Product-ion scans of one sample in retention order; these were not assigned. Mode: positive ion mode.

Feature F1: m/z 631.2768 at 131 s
strong (>30%): 263.105
medium (5-30%): 267.105 239.099 339.045 532.080 199.107 426.064 356.962 459.229 508.198 275.108 302.139 264.116 379.466

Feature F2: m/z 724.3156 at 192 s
strong (>30%): 437.203 724.314 438.206 288.118
medium (5-30%): 508.248 185.091 428.212 217.081 215.137 472.200 340.149 721.392 244.130 229.155

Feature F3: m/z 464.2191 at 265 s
strong (>30%): 407.677 408.175 464.217
medium (5-30%): 408.681 409.175 328.200 312.190 134.068 421.228 151.006 317.184 358.143 424.510 407.202

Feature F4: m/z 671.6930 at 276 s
strong (>30%): 344.090 197.074 395.160 296.117 227.044 671.699 169.087
medium (5-30%): 583.165 345.093 454.103 455.097 86.074 211.089 242.089

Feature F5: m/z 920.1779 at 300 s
strong (>30%): 653.356 245.111 344.182 344.942 491.242 615.189 385.238 601.276 227.106 549.219 561.239 686.670 342.181 467.178

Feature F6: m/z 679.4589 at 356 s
strong (>30%): 679.459
medium (5-30%): 430.957 313.910 445.228 566.502 100.990 142.124 315.148 527.934 229.153 318.336 636.945 496.946 494.954

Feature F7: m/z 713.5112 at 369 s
strong (>30%): 299.305
medium (5-30%): 300.307 282.279 297.290 301.310
weak (<5%): 283.285 439.200 437.198 276.842 198.147 282.327 299.189 238.946 494.498

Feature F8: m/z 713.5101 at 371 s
strong (>30%): 299.306 282.278
medium (5-30%): 300.307 297.293 283.281 284.286 301.309
weak (<5%): 72.081 437.199 299.348 228.230 207.033 241.073 266.898

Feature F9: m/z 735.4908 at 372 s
strong (>30%): 437.193 438.195
medium (5-30%): 439.199 129.101 175.130 314.784 446.059 245.093 511.906 285.196 437.302 242.186 620.040 426.253

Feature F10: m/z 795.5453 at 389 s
strong (>30%): 795.547
medium (5-30%): 117.089 674.994 176.071 351.105 332.199 644.351 524.232 711.318 344.890 509.154 311.948 519.971 625.995

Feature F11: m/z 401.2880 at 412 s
strong (>30%): 401.287 296.297
medium (5-30%): 238.077 185.162 292.844 191.026 184.951 384.139 134.925 354.252 222.946 386.336 311.948 271.038

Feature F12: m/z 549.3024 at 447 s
strong (>30%): 379.170
medium (5-30%): 549.304 380.176 233.108 381.166 461.699 216.104 379.223 149.020 306.972 215.099 127.036 379.079 104.993

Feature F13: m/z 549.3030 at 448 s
strong (>30%): 379.172
medium (5-30%): 380.179 549.302 215.099 233.113 401.299 154.129 379.231 234.121 149.019 477.200 209.124 512.020 475.214

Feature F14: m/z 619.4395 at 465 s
strong (>30%): 619.441
medium (5-30%): 427.194 402.801 512.523 511.021 445.279 228.931 273.216 307.174 343.224 426.126 295.097 298.055 332.913

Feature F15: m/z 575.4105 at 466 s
strong (>30%): 575.412
medium (5-30%): 104.051 380.826 448.897 532.373 304.906 193.045 543.081 218.054 379.160 482.442 327.195 160.033 195.069

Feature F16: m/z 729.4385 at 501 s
strong (>30%): 685.437 729.433 184.072 686.445
medium (5-30%): 687.437 589.508 237.225 355.267 315.101 479.304 97.104 438.340 542.869 327.300

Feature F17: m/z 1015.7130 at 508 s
strong (>30%): 685.433 686.439
medium (5-30%): 687.452 354.270 353.270 351.268 687.721 591.541 431.002 296.961 424.723 686.548 175.130 663.125

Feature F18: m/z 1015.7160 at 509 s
strong (>30%): 685.438 686.434
medium (5-30%): 148.059 802.980 473.857 934.982 685.595 281.962 349.769 688.457 520.315 389.165 665.196 482.337

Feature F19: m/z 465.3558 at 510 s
strong (>30%): 465.358
medium (5-30%): 353.233 153.138 154.144 327.228 271.016 164.932 275.076 115.960 135.013 184.891 277.034 183.096 184.952

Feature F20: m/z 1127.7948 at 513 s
strong (>30%): 465.353 466.361
medium (5-30%): 467.365 465.104 140.067 797.397 545.809 440.508 795.465 403.167 353.263 464.658 519.254 290.101

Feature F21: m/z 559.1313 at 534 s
strong (>30%): 559.130
medium (5-30%): 117.091 356.102 340.946 163.144 344.815 314.910 218.071 184.888 439.086 200.177 371.105 461.697 556.374

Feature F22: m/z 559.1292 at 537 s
strong (>30%): 559.131
medium (5-30%): 557.355 284.810 498.964 206.256 387.227 296.167 346.801 105.063 149.014 379.931 410.795 336.936 329.353

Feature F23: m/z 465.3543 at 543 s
strong (>30%): 465.352
medium (5-30%): 353.230 173.116 237.255 237.221 184.891 217.074 239.132 388.440 438.504 303.152 250.113 270.237 234.120

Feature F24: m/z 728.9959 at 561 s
strong (>30%): 685.434 687.440 686.438
medium (5-30%): 728.995 589.513 591.537 506.666 703.413 215.155 301.210 610.219 461.942 371.251 368.987

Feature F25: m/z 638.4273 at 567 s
strong (>30%): 261.164 203.126 162.018 412.226 155.100 380.996 403.247 604.095 87.045 287.190 524.991 184.885 414.765 298.834

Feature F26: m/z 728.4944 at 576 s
strong (>30%): 685.434 686.437
medium (5-30%): 687.448 589.529 244.166 724.794 215.140 200.121 685.600 686.557 687.117 453.410 157.099 590.525

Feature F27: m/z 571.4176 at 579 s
strong (>30%): 571.418
medium (5-30%): 162.051 569.323 144.078 177.111 164.153 184.892 217.136 473.268 175.043 362.750 218.068 313.948 468.807

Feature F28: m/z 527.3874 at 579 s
strong (>30%): 527.391
medium (5-30%): 525.415 217.901 221.109 398.332 314.766 525.355 243.125 338.013 439.158 193.075 525.137 284.812 243.015

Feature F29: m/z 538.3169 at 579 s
strong (>30%): 538.313 282.276 184.888 375.838 327.217 194.198 494.988 497.375 536.325 181.115 225.090 227.845 283.285 252.868

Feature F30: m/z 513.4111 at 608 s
strong (>30%): 513.411
medium (5-30%): 184.891 187.857 135.003 160.111 334.804 347.134 317.208 381.322 185.892 445.097 319.797 300.155 131.073

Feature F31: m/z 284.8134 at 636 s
strong (>30%): 186.055
medium (5-30%): 175.063 187.057 216.100 115.966 230.111 188.078 161.091 192.063 130.063 144.958 154.069 176.068 200.068

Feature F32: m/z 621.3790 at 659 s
strong (>30%): 313.181 619.362 553.387
medium (5-30%): 314.189 619.449 298.031 539.180 216.921 276.796 230.944 358.757 218.927 489.318 483.382

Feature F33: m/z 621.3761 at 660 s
strong (>30%): 313.181 619.368 553.391 554.387
medium (5-30%): 216.920 573.362 619.440 184.895 263.195 52.023 171.069 200.121 350.796 602.392

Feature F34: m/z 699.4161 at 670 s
strong (>30%): 699.415 226.951
medium (5-30%): 117.093 158.965 654.539 358.956 176.079 134.019 371.257 233.219 350.823 697.884 134.121 164.055

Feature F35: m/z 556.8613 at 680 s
strong (>30%): 226.951 320.973 554.338 420.890 352.898 352.800 87.044 249.941 216.922 466.754 177.115 287.993 148.980 232.909

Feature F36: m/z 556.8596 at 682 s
strong (>30%): 226.952 524.330 216.922 90.976 209.037 553.849 235.055 341.927 200.952 327.193 345.177 311.000 132.981 314.173

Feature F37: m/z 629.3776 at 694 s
strong (>30%): 629.375
medium (5-30%): 162.053 176.067 158.966 206.891 193.083 226.954 81.071 585.302 322.862 324.998 357.153 107.971 430.226

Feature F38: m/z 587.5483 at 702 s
strong (>30%): 587.549
medium (5-30%): 90.975 226.955 216.920 148.035 262.950 212.904 366.920 135.003 284.911 300.993 175.031 180.995 188.026

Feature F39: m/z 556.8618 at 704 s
strong (>30%): 216.926 158.970 226.953 236.032 176.065 358.991 254.246 284.918 298.025 269.819 312.321 160.976 128.957 125.017

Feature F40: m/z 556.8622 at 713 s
strong (>30%): 158.961 226.955 216.920 553.548 90.974
medium (5-30%): 222.972 138.879 555.292 257.923 135.073 357.147 554.454 184.892 159.966

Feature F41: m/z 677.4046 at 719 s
strong (>30%): 677.405
medium (5-30%): 323.941 176.064 158.968 675.435 520.572 230.977 218.914 541.007 324.902 91.980 246.935 502.949 184.888

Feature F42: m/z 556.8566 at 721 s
strong (>30%): 226.951 216.920 158.967 554.359 296.985
medium (5-30%): 391.986 216.952 553.854 226.994 355.874 328.196 343.820 429.307 294.022

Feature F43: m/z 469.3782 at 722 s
strong (>30%): 287.169 115.037 216.929 174.051 132.990 359.145 200.963 413.257 395.114 90.975 273.163 184.889 134.017 356.231

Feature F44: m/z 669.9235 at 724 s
strong (>30%): 226.949 227.952
medium (5-30%): 260.945 203.129 362.925 226.980 171.102 667.415 565.587 87.049 167.098 667.575 399.197 272.919

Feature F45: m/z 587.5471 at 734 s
strong (>30%): 587.547
medium (5-30%): 176.069 585.543 162.046 216.924 460.379 216.957 218.918 177.053 183.098 175.038 158.964 324.010 366.976

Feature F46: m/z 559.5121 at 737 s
strong (>30%): 559.517 158.964
medium (5-30%): 218.920 226.947 557.444 126.970 162.996 90.978 435.390 162.049 205.109 362.938 176.080 295.204

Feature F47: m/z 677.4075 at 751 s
strong (>30%): 677.412
medium (5-30%): 226.956 200.952 243.942 609.729 175.036 524.961 404.910 227.957 607.012 136.006 298.038 87.040 162.047

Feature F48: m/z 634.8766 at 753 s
strong (>30%): 226.952 176.064
medium (5-30%): 158.964 294.940 296.995 632.407 380.397 176.037 631.396 85.062 162.053 298.032 175.034 488.431

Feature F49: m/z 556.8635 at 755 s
strong (>30%): 226.952 216.926 87.048 218.920 554.147 555.358 230.072 219.028 294.944 553.852
medium (5-30%): 150.982 352.892 420.931 232.985

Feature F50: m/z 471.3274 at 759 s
strong (>30%): 471.328
medium (5-30%): 229.218 376.219 217.033 425.280 253.890 134.026 184.894 135.019 266.965 286.961 200.960 135.002 202.991

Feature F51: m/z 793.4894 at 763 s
strong (>30%): 793.493
medium (5-30%): 216.923 363.083 528.060 102.125 260.158 296.991 320.139 347.000 130.158 790.627 571.265 495.815 176.065

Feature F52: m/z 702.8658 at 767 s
strong (>30%): 226.952
medium (5-30%): 298.024 158.965 430.909 362.927 189.130 225.195 258.163 105.078 429.008 698.962 117.093 294.941 316.211

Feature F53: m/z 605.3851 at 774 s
strong (>30%): 537.392 603.401 538.398
medium (5-30%): 539.400 603.520 605.386 175.101 128.071 373.130 403.256 475.278 364.214 602.519 581.384

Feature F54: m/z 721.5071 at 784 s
strong (>30%): 685.434
medium (5-30%): 226.951 578.520 686.435 216.925 577.531 291.865 158.966 362.931 551.324 127.031 532.346 90.978 111.038

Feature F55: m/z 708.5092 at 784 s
strong (>30%): 607.387 551.326 663.451 664.453 495.264 552.327 608.390
medium (5-30%): 553.337 497.265 495.311 609.393 496.270 665.457 439.195

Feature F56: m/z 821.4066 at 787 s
strong (>30%): 685.434 686.440
medium (5-30%): 226.952 156.138 216.921 687.444 232.896 158.170 537.407 354.905 270.976 170.954 218.924 213.008

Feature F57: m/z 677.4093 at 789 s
strong (>30%): 607.389 551.329 663.452 495.263
medium (5-30%): 677.409 608.394 552.335 496.271 537.390 90.977 664.456 226.951 439.194 406.945

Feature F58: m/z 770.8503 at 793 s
strong (>30%): 226.951 362.926
medium (5-30%): 430.914 158.964 431.919 111.093 566.894 498.905 173.118 767.486 160.968 190.935 745.144 93.920

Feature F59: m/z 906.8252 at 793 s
strong (>30%): 430.917 226.951 362.929 498.903 242.283
medium (5-30%): 158.962 664.456 227.954 663.466 132.068 566.890 124.087 294.942 346.701

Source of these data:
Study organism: Homo sapiens
Mass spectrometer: maXis
Preparation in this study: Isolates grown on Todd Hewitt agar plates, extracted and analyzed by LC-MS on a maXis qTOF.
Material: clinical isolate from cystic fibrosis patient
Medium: Todd Hewitt agar
Study: CF Strains Todd Hewitt Agar
Accession: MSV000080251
